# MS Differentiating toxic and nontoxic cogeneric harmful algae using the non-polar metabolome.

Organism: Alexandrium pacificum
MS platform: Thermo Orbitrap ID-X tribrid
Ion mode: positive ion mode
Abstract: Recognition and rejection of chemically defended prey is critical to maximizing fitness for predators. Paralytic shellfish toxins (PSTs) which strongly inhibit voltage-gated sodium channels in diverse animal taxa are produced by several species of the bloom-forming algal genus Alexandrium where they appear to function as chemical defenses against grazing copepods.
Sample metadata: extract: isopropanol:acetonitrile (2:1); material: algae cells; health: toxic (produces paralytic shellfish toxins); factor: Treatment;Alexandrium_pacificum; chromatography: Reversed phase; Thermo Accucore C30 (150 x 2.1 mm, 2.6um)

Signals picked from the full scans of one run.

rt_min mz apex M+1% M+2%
4.80 611.465 5.0e6 42 8
4.80 806.591 4.1e6 42 13
4.85 680.480 2.3e7 48 11
4.85 663.454 1.4e7 47 11
4.85 632.525 1.3e7 45 9
4.85 479.494 6.3e6 37 6
4.85 747.662 5.0e6 47 11
4.85 750.559 7.6e7 51 14
4.85 764.574 6.4e7 55 15
4.85 708.512 3.2e7 45 10
4.85 1413.006 7.1e6 100 50
4.90 758.572 4.1e6 57 13
5.01 682.541 1.0e7 46 10
5.01 656.525 7.9e6 43 10
5.01 770.651 4.2e6 46 12
5.09 632.525 1.3e7 44 9
5.09 637.480 4.5e6 48 11
5.14 658.541 3.9e6 41 9
5.19 922.713 1.0e8 65 21
5.22 719.593 7.2e6 50 12
5.27 608.525 5.5e7 41 8
5.27 613.480 1.6e7 41 9
5.27 906.682 6.6e6 60 20
5.27 1203.971 6.1e6 83 39
5.28 633.557 4.6e6 40 8
5.30 792.575 5.1e6 48 11
5.31 909.537 9.4e6 70 17
5.32 634.541 6.3e6 41 9
5.34 818.591 9.6e6 50 12
5.38 760.588 4.8e6 50 11
5.39 526.519 1.6e7 37 7
5.41 663.496 3.2e7 42 10
5.41 641.514 7.4e6 48 8
5.41 856.666 6.9e6 67 15
5.41 1304.003 6.4e6 92 41
5.41 756.635 6.1e6 43 13
5.42 658.541 2.6e8 45 11
5.42 686.572 1.6e7 52 11
5.42 313.274 5.8e6 18 -
5.43 925.533 5.2e6 57 16
5.46 684.556 1.1e8 48 12
5.47 689.511 1.3e7 47 12
5.47 712.588 1.1e7 46 13
5.50 810.603 1.9e7 61 19
5.57 818.591 5.7e6 48 10
5.66 930.679 4.9e6 59 19
5.66 908.698 2.3e8 62 21
5.66 584.525 5.7e6 38 8
5.68 589.480 6.3e6 36 7
5.70 481.509 3.3e7 32 5
5.70 710.572 9.4e6 46 13
5.71 568.614 1.4e7 36 6
5.71 582.630 7.8e6 47 7
5.73 660.556 9.9e6 47 11
5.74 733.609 5.2e6 46 11
5.74 755.591 4.0e6 43 11
5.76 939.548 1.5e7 73 21
5.80 1108.818 5.1e6 79 32
5.82 898.713 9.3e6 59 20
5.85 644.561 4.2e6 47 10
5.88 610.541 5.2e6 40 8
6.08 1008.786 4.2e6 65 23
6.13 646.577 1.6e7 42 9
6.13 674.608 7.7e6 46 10
6.13 651.532 6.7e6 44 10
6.28 884.697 9.6e6 63 21
6.33 686.572 1.0e7 47 11
6.41 878.629 7.8e6 61 20
6.47 591.496 4.6e6 33 9
6.48 612.556 1.5e7 41 8
6.48 1186.018 4.7e6 78 35
6.49 509.540 1.5e7 37 7
6.49 617.512 8.5e6 40 9
6.49 1212.034 5.1e6 96 33
6.50 738.603 1.5e7 54 16
6.50 596.645 5.9e6 43 9
6.50 610.661 4.1e6 44 9
6.52 926.745 1.9e8 63 22
6.53 764.619 4.2e6 50 12
6.54 890.666 1.4e7 69 23
6.58 880.645 3.3e7 62 20
6.58 908.676 5.4e6 70 21
6.59 698.608 5.5e6 55 13
6.60 916.724 8.3e6 60 20
6.60 986.802 7.9e6 65 24
6.61 1000.817 5.2e6 69 24
6.64 966.739 1.8e7 68 21
6.64 1036.818 1.7e7 66 27
6.64 1050.833 1.1e7 71 23
6.64 994.771 5.0e6 76 25
6.66 992.755 4.7e6 51 -
6.68 1094.754 1.2e7 69 25
6.69 830.630 4.9e6 61 17
6.70 906.661 3.2e7 65 22
6.73 912.729 3.8e8 62 21
6.73 934.711 5.4e6 61 -
6.75 866.708 1.0e7 58 15
6.75 936.786 7.1e6 73 21
6.75 892.724 4.9e6 47 15
6.75 950.802 4.6e6 68 21
6.75 962.802 4.1e6 54 -
6.77 882.661 8.7e7 64 19
6.77 952.739 6.3e6 77 26
6.77 966.755 4.2e6 62 32
6.78 714.603 1.1e7 52 12
6.79 832.645 5.3e6 57 19
6.80 932.676 2.5e8 66 23
6.80 908.677 4.3e7 66 21
6.80 1002.755 1.4e7 76 26
6.80 920.677 1.0e7 57 21
6.80 1016.770 9.2e6 73 24
6.80 960.708 7.3e6 66 24
6.80 918.740 5.8e6 59 23
6.80 937.632 5.7e6 72 -
6.80 900.729 4.2e6 72 15
6.81 854.745 8.3e6 69 19
6.82 1144.802 2.0e7 79 31
6.82 950.744 1.2e7 62 16
6.82 906.719 4.4e6 64 -
6.82 930.719 4.3e6 71 -
6.83 614.572 5.1e6 35 -
6.85 980.278 6.8e6 80 59
6.85 537.572 4.3e6 39 5
6.86 884.676 1.0e8 60 20
6.86 1000.760 1.2e7 72 23
6.86 954.755 1.0e7 74 30
6.86 968.770 5.5e6 61 22
6.87 1122.785 1.3e7 78 24
6.88 934.692 2.7e8 68 25
6.88 1004.770 1.8e7 78 33
6.88 1018.786 1.2e7 80 23
6.88 962.723 8.8e6 62 23
6.88 939.647 6.3e6 67 26
6.89 922.693 7.9e6 63 20
6.89 902.724 6.5e6 80 32
6.89 1022.754 5.2e6 65 23
6.90 832.645 7.4e7 56 16
6.90 850.713 4.4e6 52 16
6.90 882.719 4.1e6 62 -
6.90 916.739 4.1e6 69 -
6.91 858.661 6.8e6 59 -
6.91 984.765 5.7e6 65 28
6.94 932.734 1.1e7 67 -
6.94 910.692 3.9e7 63 20
6.96 960.708 9.8e7 71 24
6.96 1030.786 4.8e6 80 25
6.97 936.708 7.8e7 68 23
6.97 894.740 1.3e7 60 19
6.97 964.818 8.9e6 57 23
6.97 840.729 7.8e6 61 16
6.97 1054.297 6.3e6 89 63
6.97 948.708 5.8e6 71 22
6.97 1006.786 5.7e6 72 26
6.97 958.750 4.1e6 67 -
6.98 834.661 6.7e7 56 17
6.98 920.755 1.1e7 67 18
6.98 990.833 7.7e6 78 21
6.98 904.739 6.2e6 68 24
6.98 978.833 5.1e6 66 21
6.98 1004.849 4.2e6 69 18
6.99 918.755 4.1e6 72 -
7.00 860.676 7.4e6 - -
7.02 782.666 6.5e6 55 17
7.02 796.682 4.3e6 66 16
7.03 858.661 1.0e7 62 -
7.04 912.708 4.0e7 65 20
7.04 887.696 2.7e7 29 7
7.04 924.708 5.4e6 76 23
7.05 1072.802 1.1e7 73 26
7.05 956.771 4.3e6 73 25
7.05 962.723 1.3e8 68 23
7.05 986.723 4.4e7 72 28
7.05 1032.802 7.0e6 85 30
7.05 1098.818 5.2e6 71 25
7.05 1046.817 4.8e6 82 27
7.06 974.723 1.0e7 63 24
7.06 610.613 5.3e6 47 -
7.06 934.750 4.8e6 70 28
7.06 1224.865 4.7e6 104 40
7.06 884.734 4.6e6 63 -
7.06 967.679 4.1e6 88 25
7.07 836.677 2.7e7 - -
7.07 862.683 5.0e6 - -
7.08 838.683 4.2e6 25 -
7.08 1082.836 4.0e6 - -
7.09 804.672 6.3e6 49 15
7.11 888.707 4.6e7 62 18
7.11 1128.316 6.6e6 108 94
7.11 958.786 5.8e6 65 22
7.12 938.723 1.6e8 68 23
7.12 1022.817 8.1e6 76 28
7.12 1012.739 8.1e6 69 25
7.12 943.678 5.4e6 69 31
7.12 966.755 4.7e6 69 -
7.13 1008.801 1.4e7 73 26
7.14 988.739 1.3e8 69 26
7.14 1058.817 6.8e6 83 36
7.14 993.694 4.5e6 67 28
7.14 1072.833 4.3e6 85 32
7.15 837.680 1.5e7 - -
7.16 930.755 8.0e6 67 11
7.16 970.786 6.4e6 61 -
7.16 1096.852 5.8e6 60 -
7.16 936.765 5.3e6 59 -
7.16 886.692 9.4e7 61 -
7.16 860.676 8.1e7 61 -
7.16 863.695 2.0e7 30 -
7.16 956.770 8.1e6 71 -
7.16 944.770 5.0e6 72 -
7.17 874.692 5.4e6 71 23
7.17 954.776 4.4e6 63 -
7.21 964.739 1.1e8 68 26
7.21 1034.817 6.6e6 73 28
7.21 1048.833 4.2e6 86 27
7.21 916.730 4.0e6 - -
7.22 1014.755 1.7e8 74 28
7.22 1084.833 7.1e6 86 39
7.22 1202.335 6.9e6 97 96
7.22 1019.710 5.4e6 59 24
7.22 1098.848 4.7e6 74 30
7.24 908.770 1.1e7 59 22
7.25 838.692 7.7e7 56 17
7.25 699.596 4.9e7 47 10
7.25 786.701 3.5e7 52 13
7.25 800.716 1.9e7 54 14
7.25 922.786 6.1e6 59 27
7.26 888.708 1.7e8 64 19
7.26 862.692 9.0e7 59 16
7.26 958.786 1.4e7 76 20
7.26 972.802 8.8e6 70 25
7.26 932.771 7.7e6 73 27
7.26 893.663 5.7e6 67 25
7.26 946.786 5.0e6 77 -
7.27 850.692 4.7e6 54 19
7.27 836.734 7.0e6 61 -
7.28 786.661 1.2e7 47 13
7.28 886.750 4.4e6 66 -
7.29 940.739 7.6e7 67 22
7.29 812.677 6.1e6 57 16
7.29 1010.817 5.5e6 83 31
7.29 762.661 3.9e6 62 19
7.30 990.754 1.3e8 72 25
7.30 1060.833 6.6e6 77 34
7.30 1074.848 4.5e6 78 32
7.30 995.710 4.5e6 67 25
7.30 1024.833 4.1e6 79 28
7.31 1040.770 2.3e7 80 32
7.31 824.713 5.1e6 60 17
7.33 1016.770 1.0e7 75 22
7.33 1277.354 7.3e6 87 57
7.33 1276.353 5.7e6 - -
7.35 914.723 1.3e8 65 21
7.35 864.708 7.0e7 61 17
7.35 984.802 8.4e6 74 25
7.35 934.786 7.2e6 62 25
7.35 919.679 5.9e6 68 23
7.35 998.817 5.6e6 76 26
7.35 948.802 4.9e6 57 22
7.37 770.666 7.3e6 58 12
7.38 1447.169 4.7e6 95 53
7.39 788.677 4.0e7 53 15
7.39 858.755 5.5e6 62 20
7.40 966.755 3.7e7 71 21
7.40 1042.786 4.5e6 76 29
7.41 840.708 7.7e7 60 17
7.41 910.786 9.7e6 66 21
7.41 924.802 6.2e6 58 19
7.43 890.723 2.8e8 65 22
7.43 960.802 3.2e7 62 20
7.43 918.755 5.5e6 73 25
7.44 915.727 6.0e7 - -
7.44 974.817 1.6e7 77 24
7.44 1350.372 8.7e6 94 94
7.44 895.679 7.4e6 59 20
7.44 1024.833 6.4e6 84 26
7.44 999.821 4.2e6 - -
7.44 852.708 3.9e6 69 18
7.45 940.739 1.6e8 68 22
7.45 1010.817 1.0e7 79 29
7.45 826.692 5.7e6 50 21
7.45 945.694 4.2e6 67 21
7.46 888.708 1.8e7 65 -
7.46 984.802 7.6e6 73 -
7.46 902.723 7.3e6 69 24
7.49 814.692 3.0e7 56 16
7.49 1404.984 7.7e6 93 41
7.49 1068.802 5.1e6 79 34
7.49 884.771 3.9e6 62 16
7.50 992.770 4.4e7 71 26
7.50 738.661 4.7e6 46 15
7.52 871.679 5.6e6 74 25
7.53 866.723 1.6e8 61 19
7.53 936.802 1.8e7 65 20
7.53 950.817 1.1e7 76 25
7.53 836.749 8.9e6 61 16
7.53 923.854 5.7e6 76 29
7.53 937.870 4.0e6 69 20
7.54 986.817 2.0e7 68 26
7.54 1000.833 1.4e7 61 23
7.54 894.746 6.9e6 30 6
7.54 962.817 5.2e6 65 21
7.54 890.781 4.6e6 81 -
7.54 878.723 4.5e6 55 23
7.55 916.739 2.6e8 66 23
7.55 921.694 8.1e6 60 19
7.55 864.766 6.4e6 64 -
7.55 1012.833 5.7e6 - -
7.56 928.739 4.6e6 68 26
7.56 1424.391 4.4e6 141 -
7.57 860.770 1.8e7 57 17
7.57 874.786 1.0e7 57 20
7.58 790.692 1.2e8 57 15
7.58 1094.817 5.6e6 92 37
7.58 795.648 3.9e6 67 18
7.60 840.708 1.7e8 59 16
7.60 814.692 3.5e7 54 10
7.60 910.786 1.8e7 61 15
7.60 924.801 1.1e7 60 18
7.60 845.663 6.3e6 55 17
7.60 904.739 4.5e6 52 17
7.63 897.694 6.5e6 56 -
7.64 892.739 1.6e8 61 20
7.64 962.817 1.6e7 68 25
7.64 976.833 9.9e6 70 27
7.65 942.755 2.0e8 68 23
7.65 1012.833 1.4e7 79 29
7.65 1026.849 8.2e6 73 28
7.65 947.710 6.1e6 79 23
7.66 1070.817 4.7e6 71 30
7.67 478.389 4.6e6 - -
7.69 821.663 4.7e6 54 15
7.70 816.708 1.0e8 56 16
7.70 842.723 6.9e7 58 17
7.70 886.786 1.4e7 65 23
7.70 912.802 8.3e6 59 21
7.70 900.802 8.0e6 60 21
7.70 926.817 5.1e6 66 23
7.72 938.817 1.8e7 66 23
7.72 952.833 1.1e7 58 25
7.72 868.739 1.4e8 60 18
7.72 944.770 6.4e7 66 17
7.72 1002.848 2.0e7 70 25
7.72 923.710 7.7e6 65 -
7.72 1014.848 5.7e6 60 21
7.73 918.755 4.4e8 68 22
7.73 988.833 3.7e7 74 23
7.73 1769.459 4.3e6 113 83
7.74 1819.475 9.4e6 142 83
7.75 994.786 8.3e7 71 23
7.75 740.677 2.5e7 49 12
7.75 1869.491 9.5e6 154 100
7.75 1064.864 5.3e6 79 31
7.75 810.755 5.0e6 67 21
7.76 968.770 4.4e8 71 24
7.76 1038.848 3.2e7 74 27
7.76 1052.864 1.7e7 75 32
7.76 1919.507 5.1e6 160 99
7.77 766.692 8.6e6 47 -
7.77 973.725 7.7e6 72 29
7.79 916.739 7.1e6 65 -
7.79 1134.870 4.0e6 79 -
7.80 1472.093 8.0e6 95 50
7.81 862.786 6.3e6 63 17
7.82 842.723 5.2e7 59 16
7.82 792.708 4.2e7 57 15
7.82 912.802 5.2e6 68 20
7.83 1020.802 8.9e6 76 23
7.84 478.389 4.0e6 34 5
7.86 921.774 2.0e7 28 6
7.86 904.776 7.3e6 66 21
7.86 1148.864 4.0e6 70 26
7.87 970.786 4.8e7 71 24
7.87 996.802 8.3e6 - -
7.89 914.817 1.2e7 62 23
7.89 928.833 6.3e6 68 23
7.89 823.679 6.2e6 51 19
7.90 844.739 1.0e8 56 16
7.91 818.723 2.4e8 59 16
7.91 888.802 2.5e7 70 22
7.91 902.817 1.4e7 65 19
7.91 1669.428 1.0e7 119 81
7.91 1695.444 9.7e6 126 81
7.91 1619.413 5.1e6 106 61
7.91 1645.427 4.4e6 96 -
7.92 868.739 3.9e8 59 18
7.92 894.754 2.6e8 66 20
7.92 938.817 2.9e7 77 20
7.92 964.833 1.9e7 63 22
7.92 952.833 1.7e7 63 21
7.92 978.848 9.3e6 86 26
7.92 1745.460 7.2e6 128 71
7.92 1719.444 6.7e6 128 88
7.92 899.710 6.1e6 57 17
7.93 873.694 8.8e6 53 19
7.95 997.805 6.7e6 28 8
7.95 954.791 1.1e7 72 24
7.96 930.791 7.2e6 76 24
7.98 920.770 2.1e8 67 21
7.98 946.786 3.1e7 68 19
7.98 990.848 1.6e7 66 31
